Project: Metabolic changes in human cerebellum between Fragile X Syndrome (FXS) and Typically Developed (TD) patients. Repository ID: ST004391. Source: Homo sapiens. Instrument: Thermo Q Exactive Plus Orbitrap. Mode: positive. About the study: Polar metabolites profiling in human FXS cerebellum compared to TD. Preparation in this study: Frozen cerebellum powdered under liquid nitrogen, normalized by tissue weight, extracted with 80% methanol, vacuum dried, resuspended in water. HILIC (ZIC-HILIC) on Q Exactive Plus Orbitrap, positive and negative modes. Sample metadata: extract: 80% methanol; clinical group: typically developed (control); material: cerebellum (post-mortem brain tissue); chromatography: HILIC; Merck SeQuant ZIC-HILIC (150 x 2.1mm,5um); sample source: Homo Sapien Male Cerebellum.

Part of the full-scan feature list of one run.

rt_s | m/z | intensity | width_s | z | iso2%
559 | 156.074 | 1.8e4 | 13 | - | -
560 | 159.149 | 1.3e5 | 26 | - | -
560 | 282.035 | 9.5e4 | 12 | - | -
560 | 214.971 | 6.3e4 | 51 | - | -
560 | 200.013 | 5.8e4 | 41 | - | -
560 | 162.907 | 4.1e4 | 34 | - | -
560 | 160.901 | 3.0e4 | 32 | - | -
560 | 248.931 | 2.8e4 | 26 | - | -
560 | 615.154 | 2.7e4 | 7 | - | -
560 | 270.148 | 2.5e4 | 34 | - | -
560 | 178.881 | 2.4e4 | 15 | - | -
560 | 158.992 | 2.4e4 | 37 | - | -
560 | 218.973 | 2.1e4 | 16 | - | -
562 | 128.954 | 1.6e5 | 29 | - | -
562 | 212.091 | 1.0e5 | 13 | - | -
562 | 134.081 | 5.3e4 | 12 | - | -
562 | 224.958 | 3.6e4 | 13 | - | -
562 | 172.146 | 3.5e4 | 42 | - | -
562 | 150.991 | 3.2e4 | 40 | - | -
562 | 171.157 | 2.2e4 | 32 | - | -
562 | 154.913 | 2.1e4 | 18 | - | -
563 | 255.064 | 8.0e4 | 10 | - | -
563 | 222.962 | 4.3e4 | 29 | - | -
563 | 114.980 | 3.4e4 | 40 | - | -
563 | 250.927 | 3.3e4 | 25 | - | -
563 | 209.033 | 3.0e4 | 26 | - | -
563 | 103.087 | 2.9e4 | 6 | - | -
563 | 304.017 | 2.8e4 | 10 | - | -
563 | 166.123 | 2.8e4 | 13 | - | -
563 | 216.160 | 2.5e4 | 15 | - | -
563 | 244.227 | 2.2e4 | 13 | - | -
565 | 144.927 | 9.0e4 | 32 | - | -
565 | 256.916 | 4.4e4 | 28 | - | -
565 | 137.946 | 3.0e4 | 25 | - | -
565 | 242.175 | 3.0e4 | 32 | - | -
565 | 82.014 | 3.0e4 | 34 | - | -
565 | 191.103 | 2.9e4 | 6 | - | -
565 | 284.085 | 2.8e4 | 16 | - | -
565 | 73.077 | 2.5e4 | 19 | - | -
565 | 171.100 | 2.5e4 | 18 | - | -
566 | 262.103 | 1.2e5 | 15 | - | -
566 | 278.898 | 3.6e4 | 19 | - | -
566 | 318.933 | 3.1e4 | 7 | - | -
566 | 169.097 | 3.0e4 | 54 | - | -
568 | 337.977 | 1.3e5 | 13 | - | -
568 | 284.995 | 6.7e4 | 10 | - | -
568 | 285.021 | 6.0e4 | 12 | - | -
568 | 174.007 | 2.7e4 | 31 | - | -
568 | 153.091 | 2.7e4 | 26 | - | -
568 | 208.133 | 2.5e4 | 20 | - | -
568 | 213.149 | 2.5e4 | 12 | - | -
568 | 124.112 | 2.3e4 | 13 | - | -
568 | 300.969 | 2.2e4 | 12 | - | -
568 | 531.407 | 2.0e4 | 16 | - | -
568 | 258.170 | 1.9e4 | 10 | - | -
568 | 225.185 | 1.6e4 | 16 | - | -
569 | 296.951 | 1.4e5 | 13 | - | -
569 | 191.066 | 1.1e5 | 13 | - | -
569 | 262.151 | 9.1e4 | 12 | - | -
569 | 277.139 | 7.2e4 | 10 | - | -
569 | 298.946 | 6.7e4 | 12 | - | -
569 | 339.973 | 6.6e4 | 12 | - | -
569 | 275.171 | 4.0e4 | 16 | - | -
569 | 235.080 | 3.9e4 | 40 | - | -
569 | 213.048 | 3.6e4 | 10 | - | -
569 | 149.060 | 2.8e4 | 37 | - | -
569 | 188.092 | 2.5e4 | 31 | - | -
571 | 231.097 | 2.2e5 | 12 | - | -
571 | 278.987 | 8.0e4 | 12 | - | -
571 | 212.087 | 6.5e4 | 19 | - | -
571 | 113.060 | 4.6e4 | 57 | - | -
571 | 437.969 | 4.4e4 | 6 | - | -
571 | 168.123 | 2.9e4 | 38 | - | -
571 | 336.310 | 2.6e4 | 10 | - | -
571 | 213.123 | 2.2e4 | 10 | - | -
572 | 204.134 | 1.2e5 | 13 | - | -
572 | 191.139 | 1.2e5 | 15 | - | -
572 | 234.145 | 1.0e5 | 10 | - | -
572 | 201.964 | 7.2e4 | 15 | - | -
572 | 187.071 | 7.0e4 | 13 | - | -
572 | 120.966 | 5.9e4 | 13 | - | -
572 | 327.009 | 4.8e4 | 9 | - | -
572 | 134.081 | 4.6e4 | 6 | - | -
572 | 285.915 | 3.2e4 | 7 | - | -
572 | 223.946 | 3.2e4 | 7 | - | -
572 | 238.963 | 3.1e4 | 6 | - | -
572 | 239.970 | 3.0e4 | 9 | - | -
572 | 259.920 | 2.9e4 | 9 | - | -
572 | 220.004 | 2.8e4 | 9 | - | -
572 | 685.202 | 2.3e4 | 22 | - | -
573 | 185.990 | 1.8e5 | 12 | - | -
573 | 232.140 | 1.6e5 | 13 | - | -
573 | 283.045 | 1.3e5 | 10 | - | -
573 | 238.972 | 9.6e4 | 12 | - | -
573 | 305.027 | 8.9e4 | 9 | - | -
573 | 179.982 | 8.2e4 | 13 | - | -
573 | 260.954 | 7.4e4 | 10 | - | -
573 | 380.095 | 5.0e4 | 13 | - | -
573 | 240.968 | 4.9e4 | 9 | - | -
573 | 205.035 | 4.4e4 | 12 | - | -
573 | 207.972 | 3.7e4 | 10 | - | -
573 | 124.087 | 3.7e4 | 25 | - | -
573 | 261.037 | 3.6e4 | 10 | - | -
573 | 212.164 | 2.6e4 | 25 | - | -
573 | 445.164 | 2.3e4 | 7 | - | -
575 | 252.048 | 7.5e4 | 16 | - | -
575 | 289.162 | 5.6e4 | 12 | - | -
575 | 338.965 | 2.9e4 | 10 | - | -
575 | 223.941 | 2.5e4 | 12 | - | -
575 | 157.984 | 1.7e4 | 10 | - | -
576 | 261.155 | 8.1e4 | 10 | - | -
576 | 161.128 | 6.9e4 | 12 | - | -
576 | 279.999 | 6.2e4 | 13 | - | -
576 | 126.091 | 4.3e4 | 19 | - | -
576 | 172.112 | 3.4e4 | 15 | - | -
576 | 353.114 | 3.2e4 | 7 | - | -
576 | 173.165 | 3.0e4 | 16 | - | -
576 | 120.102 | 2.7e4 | 20 | - | -
576 | 117.066 | 2.5e4 | 9 | - | -
578 | 137.046 | 2.7e5 | 7 | - | -
578 | 159.987 | 3.3e4 | 35 | - | -
578 | 125.082 | 2.7e4 | 34 | - | -
578 | 105.074 | 2.5e4 | 40 | - | -
579 | 105.104 | 1.7e5 | 6 | - | -
579 | 74.098 | 1.1e5 | 12 | - | -
579 | 306.005 | 5.6e4 | 13 | - | -
579 | 74.099 | 4.4e4 | 16 | - | -
579 | 200.165 | 3.3e4 | 39 | - | -
579 | 109.102 | 3.1e4 | 50 | - | -
579 | 198.185 | 2.2e4 | 19 | - | -
581 | 271.105 | 7.1e4 | 17 | - | -
581 | 283.967 | 4.6e4 | 6 | - | -
581 | 89.060 | 4.4e4 | 17 | - | -
581 | 398.265 | 2.9e4 | 37 | - | -
581 | 183.102 | 2.9e4 | 39 | - | -
582 | 221.077 | 2.0e5 | 12 | - | -
582 | 357.055 | 1.8e5 | 12 | - | -
582 | 209.059 | 6.8e4 | 9 | - | -
582 | 144.102 | 6.5e4 | 20 | - | -
582 | 156.138 | 4.6e4 | 44 | - | -
582 | 205.086 | 4.6e4 | 38 | - | -
582 | 373.029 | 4.1e4 | 9 | - | -
582 | 89.073 | 2.9e4 | 13 | - | -
584 | 380.131 | 1.5e5 | 10 | - | -
584 | 262.907 | 5.9e4 | 9 | - | -
584 | 278.017 | 5.6e4 | 20 | - | -
584 | 95.086 | 5.2e4 | 23 | - | -
584 | 171.138 | 4.7e4 | 38 | - | -
584 | 94.066 | 4.4e4 | 47 | - | -
584 | 186.149 | 4.0e4 | 92 | - | -
584 | 340.267 | 3.9e4 | 89 | - | -
584 | 216.123 | 3.7e4 | 48 | - | -
585 | 248.088 | 1.6e5 | 9 | - | -
585 | 127.123 | 8.8e4 | 160 | - | -
585 | 219.134 | 5.6e4 | 7 | - | -
585 | 237.164 | 5.3e4 | 89 | - | -
585 | 175.131 | 4.8e4 | 29 | - | -
587 | 104.073 | 2.6e5 | 14 | - | -
587 | 278.994 | 1.9e5 | 14 | - | -
587 | 212.091 | 1.3e5 | 7 | - | -
587 | 335.931 | 1.3e5 | 17 | - | -
587 | 320.021 | 1.1e5 | 13 | - | -
587 | 280.990 | 8.5e4 | 14 | - | -
587 | 322.016 | 8.4e4 | 13 | - | -
587 | 474.948 | 5.1e4 | 7 | - | -
587 | 304.175 | 4.4e4 | 38 | - | -
588 | 432.944 | 1.5e5 | 7 | - | -
588 | 203.053 | 8.7e4 | 12 | - | -
588 | 376.971 | 8.1e4 | 12 | - | -
588 | 304.161 | 7.7e4 | 17 | - | -
588 | 336.962 | 5.8e4 | 13 | - | -
588 | 245.057 | 5.4e4 | 13 | - | -
588 | 392.882 | 5.2e4 | 10 | - | -
588 | 381.150 | 3.5e4 | 13 | - | -
589 | 148.097 | 1.8e5 | 22 | - | -
589 | 262.139 | 1.7e5 | 13 | - | -
589 | 216.087 | 1.1e5 | 9 | - | -
589 | 391.884 | 6.9e4 | 17 | - | -
589 | 398.953 | 6.6e4 | 10 | - | -
589 | 403.132 | 3.9e4 | 20 | - | -
589 | 189.122 | 3.5e4 | 172 | - | -
591 | 124.087 | 6.1e4 | 20 | - | -
591 | 152.071 | 5.0e4 | 29 | - | -
591 | 261.037 | 3.9e4 | 12 | - | -
592 | 240.925 | 6.6e4 | 26 | - | -
592 | 414.863 | 4.7e4 | 23 | - | -
592 | 536.165 | 3.9e4 | 15 | - | -
592 | 134.118 | 3.3e4 | 58 | - | -
594 | 293.907 | 1.0e5 | 25 | - | -
594 | 134.081 | 5.8e4 | 26 | - | -
594 | 294.905 | 5.2e4 | 19 | - | -
594 | 213.148 | 4.7e4 | 10 | - | -
595 | 158.922 | 1.2e5 | 36 | - | -
595 | 243.026 | 6.3e4 | 12 | - | -
595 | 413.866 | 5.9e4 | 26 | - | -
595 | 357.933 | 5.1e4 | 16 | - | -
595 | 295.903 | 5.1e4 | 17 | - | -
595 | 168.069 | 5.0e4 | 20 | - | -
597 | 265.111 | 2.2e5 | 25 | 1 | -
597 | 260.197 | 1.6e5 | 15 | - | -
